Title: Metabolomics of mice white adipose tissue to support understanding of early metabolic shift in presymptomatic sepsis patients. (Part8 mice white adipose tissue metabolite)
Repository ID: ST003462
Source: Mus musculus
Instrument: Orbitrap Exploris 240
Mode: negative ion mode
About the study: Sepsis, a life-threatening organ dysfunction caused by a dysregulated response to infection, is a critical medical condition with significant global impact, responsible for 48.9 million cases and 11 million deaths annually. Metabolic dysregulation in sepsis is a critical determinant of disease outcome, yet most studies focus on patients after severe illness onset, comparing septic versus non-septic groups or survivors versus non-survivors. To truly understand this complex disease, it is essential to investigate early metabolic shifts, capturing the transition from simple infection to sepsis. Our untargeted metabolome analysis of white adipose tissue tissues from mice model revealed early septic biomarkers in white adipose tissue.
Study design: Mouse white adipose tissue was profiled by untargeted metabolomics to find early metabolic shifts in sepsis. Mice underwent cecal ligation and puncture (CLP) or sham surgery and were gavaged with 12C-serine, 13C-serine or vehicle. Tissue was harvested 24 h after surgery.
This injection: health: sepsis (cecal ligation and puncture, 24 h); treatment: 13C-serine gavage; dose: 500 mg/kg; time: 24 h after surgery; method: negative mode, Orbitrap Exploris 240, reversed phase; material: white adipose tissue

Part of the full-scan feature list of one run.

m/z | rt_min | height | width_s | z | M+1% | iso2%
566.927 | 5.36 | 6.8e4 | 3 | - | - | -
508.912 | 5.36 | 6.0e4 | 3 | - | - | -
373.173 | 5.36 | 5.3e4 | 3 | - | - | -
492.955 | 5.36 | 4.8e4 | 3 | - | - | -
474.035 | 5.36 | 4.6e4 | 3 | - | - | -
432.051 | 5.36 | 4.3e4 | 3 | - | - | -
579.903 | 5.37 | 9.4e4 | 4 | - | - | -
387.225 | 5.37 | 8.7e4 | 3 | - | - | -
312.095 | 5.38 | 3.4e5 | 3 | - | - | -
400.983 | 5.38 | 1.6e5 | 3 | - | - | -
302.066 | 5.38 | 1.3e5 | 3 | - | - | -
411.012 | 5.38 | 1.1e5 | 3 | - | - | -
248.887 | 5.38 | 1.0e5 | 5 | - | - | -
163.929 | 5.38 | 6.4e4 | 14 | - | - | -
416.847 | 5.38 | 4.7e4 | 45 | - | - | -
390.954 | 5.40 | 1.4e5 | 3 | - | - | -
392.951 | 5.40 | 7.9e4 | 3 | - | - | -
320.886 | 5.40 | 6.1e4 | 27 | - | - | -
102.949 | 5.41 | 3.4e5 | 4 | - | - | -
395.157 | 5.41 | 2.0e5 | 3 | - | - | -
292.167 | 5.41 | 1.2e5 | 3 | - | - | -
221.843 | 5.41 | 1.1e5 | 4 | - | - | -
238.858 | 5.41 | 9.7e4 | 5 | - | - | -
123.902 | 5.41 | 9.4e4 | 9 | - | - | -
134.988 | 5.41 | 8.6e4 | 11 | - | - | -
373.221 | 5.41 | 6.9e4 | 3 | - | - | -
199.899 | 5.41 | 6.2e4 | 4 | - | - | -
209.834 | 5.41 | 4.6e4 | 3 | - | - | -
210.884 | 5.42 | 4.7e4 | 17 | - | - | -
571.131 | 5.43 | 9.6e4 | 3 | - | - | -
389.985 | 5.43 | 7.6e4 | 3 | - | - | -
400.013 | 5.43 | 4.9e4 | 3 | - | - | -
424.961 | 5.44 | 3.2e5 | 3 | - | - | -
495.907 | 5.44 | 2.9e5 | 3 | - | - | -
580.921 | 5.44 | 2.7e5 | 3 | 1 | 22 | 23
497.904 | 5.44 | 2.3e5 | 3 | - | - | -
233.097 | 5.44 | 2.3e5 | 3 | - | - | -
403.053 | 5.44 | 1.7e5 | 3 | - | - | -
475.993 | 5.44 | 1.7e5 | 2 | - | - | -
451.034 | 5.44 | 1.6e5 | 3 | - | - | -
502.977 | 5.44 | 1.6e5 | 3 | - | - | -
519.941 | 5.44 | 1.6e5 | 3 | - | - | -
570.892 | 5.44 | 1.2e5 | 3 | - | - | -
555.918 | 5.44 | 1.2e5 | 3 | - | - | -
463.922 | 5.44 | 1.1e5 | 3 | - | - | -
426.958 | 5.44 | 9.4e4 | 3 | - | - | -
482.937 | 5.44 | 8.9e4 | 3 | - | - | -
499.901 | 5.44 | 8.8e4 | 2 | - | - | -
125.036 | 5.44 | 8.2e4 | 3 | - | - | -
357.961 | 5.44 | 7.8e4 | 3 | - | - | -
529.971 | 5.44 | 7.1e4 | 3 | - | - | -
457.935 | 5.44 | 7.0e4 | 3 | - | - | -
359.958 | 5.44 | 6.9e4 | 3 | - | - | -
521.939 | 5.44 | 6.7e4 | 2 | - | - | -
423.039 | 5.44 | 6.6e4 | 3 | - | - | -
487.957 | 5.44 | 6.5e4 | 3 | - | - | -
432.964 | 5.44 | 6.3e4 | 3 | - | - | -
410.042 | 5.44 | 4.8e4 | 3 | - | - | -
572.889 | 5.44 | 4.5e4 | 3 | - | - | -
438.984 | 5.45 | 2.2e5 | 3 | - | - | -
296.100 | 5.45 | 2.2e5 | 3 | - | - | -
440.981 | 5.45 | 1.5e5 | 3 | - | - | -
389.187 | 5.45 | 6.7e4 | 3 | - | - | -
414.247 | 5.45 | 6.1e4 | 3 | - | - | -
321.985 | 5.45 | 5.6e4 | 3 | - | - | -
384.988 | 5.46 | 2.7e5 | 3 | - | - | -
395.017 | 5.46 | 2.1e5 | 3 | - | - | -
374.959 | 5.46 | 1.6e5 | 3 | - | - | -
157.872 | 5.46 | 1.3e5 | 9 | - | - | -
376.956 | 5.46 | 1.0e5 | 3 | - | - | -
316.188 | 5.46 | 8.6e4 | 5 | - | - | -
388.173 | 5.46 | 7.1e4 | 3 | - | - | -
386.985 | 5.46 | 7.0e4 | 3 | - | - | -
335.862 | 5.46 | 4.4e4 | 7 | - | - | -
336.859 | 5.47 | 2.9e5 | 9 | - | - | -
189.858 | 5.47 | 9.8e4 | 9 | - | - | -
182.897 | 5.47 | 9.8e4 | 9 | - | - | -
138.907 | 5.47 | 9.8e4 | 9 | - | - | -
258.916 | 5.47 | 8.3e4 | 8 | - | - | -
141.868 | 5.47 | 5.4e4 | 3 | - | - | -
336.157 | 5.47 | 4.6e4 | 3 | - | - | -
258.146 | 5.47 | 4.6e4 | 3 | - | - | -
180.900 | 5.49 | 2.9e5 | 9 | - | - | -
227.894 | 5.49 | 2.9e5 | 4 | - | - | -
136.910 | 5.49 | 2.9e5 | 9 | - | - | -
137.899 | 5.49 | 2.7e5 | 3 | - | - | -
126.881 | 5.49 | 2.7e5 | 9 | - | - | -
229.874 | 5.49 | 2.6e5 | 3 | - | - | -
170.871 | 5.49 | 2.5e5 | 9 | - | - | -
219.845 | 5.49 | 2.1e5 | 7 | - | - | -
239.903 | 5.49 | 2.0e5 | 9 | - | - | -
128.878 | 5.49 | 1.8e5 | 9 | - | - | -
205.840 | 5.49 | 1.8e5 | 3 | - | - | -
172.868 | 5.49 | 1.7e5 | 9 | - | - | -
180.973 | 5.49 | 1.7e5 | 9 | - | - | -
187.861 | 5.49 | 1.6e5 | 9 | - | - | -
207.837 | 5.49 | 1.6e5 | 3 | - | - | -
211.918 | 5.49 | 1.6e5 | 3 | - | - | -
183.848 | 5.49 | 1.5e5 | 9 | - | - | -
326.830 | 5.49 | 1.5e5 | 4 | - | - | -
